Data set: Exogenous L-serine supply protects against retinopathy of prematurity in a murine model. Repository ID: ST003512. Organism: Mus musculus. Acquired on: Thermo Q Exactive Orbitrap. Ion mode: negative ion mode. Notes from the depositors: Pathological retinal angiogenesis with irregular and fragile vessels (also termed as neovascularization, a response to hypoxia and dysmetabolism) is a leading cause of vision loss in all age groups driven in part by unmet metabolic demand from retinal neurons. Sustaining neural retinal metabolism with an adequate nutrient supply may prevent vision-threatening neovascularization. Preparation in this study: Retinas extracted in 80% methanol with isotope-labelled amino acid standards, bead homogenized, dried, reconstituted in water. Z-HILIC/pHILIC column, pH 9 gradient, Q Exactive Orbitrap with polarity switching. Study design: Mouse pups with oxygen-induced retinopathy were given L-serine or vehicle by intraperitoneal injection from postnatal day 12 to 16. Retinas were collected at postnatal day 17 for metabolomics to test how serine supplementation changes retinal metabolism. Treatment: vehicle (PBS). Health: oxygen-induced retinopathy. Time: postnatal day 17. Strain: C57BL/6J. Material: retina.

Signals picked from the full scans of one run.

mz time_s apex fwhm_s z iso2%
353.9487 678 3.9e4 22 - -
279.6650 678 3.5e4 20 - -
627.0630 678 3.3e4 18 - -
752.0776 678 2.6e4 15 - -
750.0818 680 8.0e4 17 - -
124.0565 680 7.8e4 9 - -
123.6228 680 4.6e4 21 - -
124.3900 680 4.5e4 11 - -
462.3011 680 4.1e4 10 - -
226.5288 680 3.1e4 19 - -
124.3862 680 3.1e4 14 - -
221.9164 680 3.0e4 9 - -
84.6687 680 2.8e4 21 - -
89.8161 680 2.7e4 17 - -
535.0348 680 2.4e4 10 - -
233.1534 680 2.4e4 32 - -
147.0414 682 6.8e4 15 - -
84.7041 682 6.6e4 12 - -
88.4879 682 6.0e4 12 - -
415.1015 682 5.9e4 10 - -
100.6799 682 4.9e4 21 - -
125.8976 682 4.8e4 21 - -
574.9316 682 4.4e4 8 - -
489.8825 682 3.9e4 8 - -
187.2134 682 3.6e4 17 - -
69.8900 682 2.9e4 15 - -
67.3335 682 2.6e4 22 - -
86.8510 682 2.5e4 25 - -
83.3983 682 2.5e4 9 - -
543.0397 683 9.0e4 17 - -
271.0595 683 7.8e4 12 - -
353.9521 683 4.9e4 12 - -
69.9162 683 4.8e4 17 - -
793.0686 683 4.6e4 12 - -
183.9693 683 3.9e4 15 - -
78.3526 683 3.6e4 17 - -
629.2384 683 3.5e4 15 - -
293.0415 683 3.3e4 13 - -
376.0314 683 3.2e4 21 - -
234.9773 683 3.2e4 13 - -
163.0234 683 3.2e4 17 - -
272.9988 683 2.5e4 17 - -
367.9619 683 2.1e4 12 - -
167.9957 684 1.0e5 19 - -
125.8987 684 7.5e4 12 - -
999.1068 684 6.9e4 18 - -
88.4883 684 5.9e4 8 - -
134.0406 684 5.2e4 13 - -
132.0013 684 4.8e4 15 - -
118.0398 684 4.7e4 17 - -
187.2149 684 4.4e4 13 - -
115.5758 684 4.3e4 13 - -
245.9699 684 3.7e4 14 - -
827.9001 684 3.5e4 7 - -
88.8879 684 3.3e4 20 - -
546.0496 684 3.2e4 10 - -
69.8906 684 3.2e4 22 - -
411.9827 684 2.7e4 7 - -
168.0263 684 2.7e4 18 - -
86.6291 684 2.6e4 14 - -
78.3824 684 2.5e4 17 - -
105.0444 684 2.4e4 41 - -
250.0202 685 1.0e5 14 - -
78.3839 685 7.4e4 12 - -
126.0276 685 7.0e4 10 - -
81.9603 685 5.0e4 13 - -
668.0541 685 4.7e4 12 - -
286.9766 685 4.3e4 11 - -
114.0184 685 4.1e4 23 - -
684.2131 685 4.0e4 7 - -
503.0418 685 3.4e4 11 - -
86.1879 685 3.3e4 17 - -
123.6272 685 3.3e4 14 - -
134.0333 685 2.9e4 13 - -
81.1436 685 2.8e4 20 - -
87.2975 685 2.6e4 21 - -
121.9758 685 2.5e4 12 - -
69.9426 685 2.2e4 22 - -
100.6347 685 2.1e4 14 - -
97.0032 685 2.1e4 12 - -
74.3692 685 2.0e4 10 - -
67.7911 685 2.0e4 22 - -
221.9197 687 6.5e4 9 - -
163.0611 687 5.7e4 9 - -
78.3532 687 4.2e4 15 - -
462.3059 687 4.0e4 9 - -
78.3855 687 3.5e4 18 - -
82.1573 687 3.3e4 12 - -
95.9622 687 2.9e4 14 - -
87.7475 687 2.6e4 23 - -
78.4149 687 2.5e4 23 - -
69.9149 687 2.5e4 22 - -
84.5398 687 2.4e4 22 - -
85.9680 687 2.1e4 22 - -
81.5468 687 1.9e4 13 - -
83.6083 687 1.8e4 14 - -
221.9456 688 7.3e4 17 - -
133.0504 688 4.5e4 39 - -
69.9170 688 4.5e4 14 - -
134.0419 688 4.3e4 22 - -
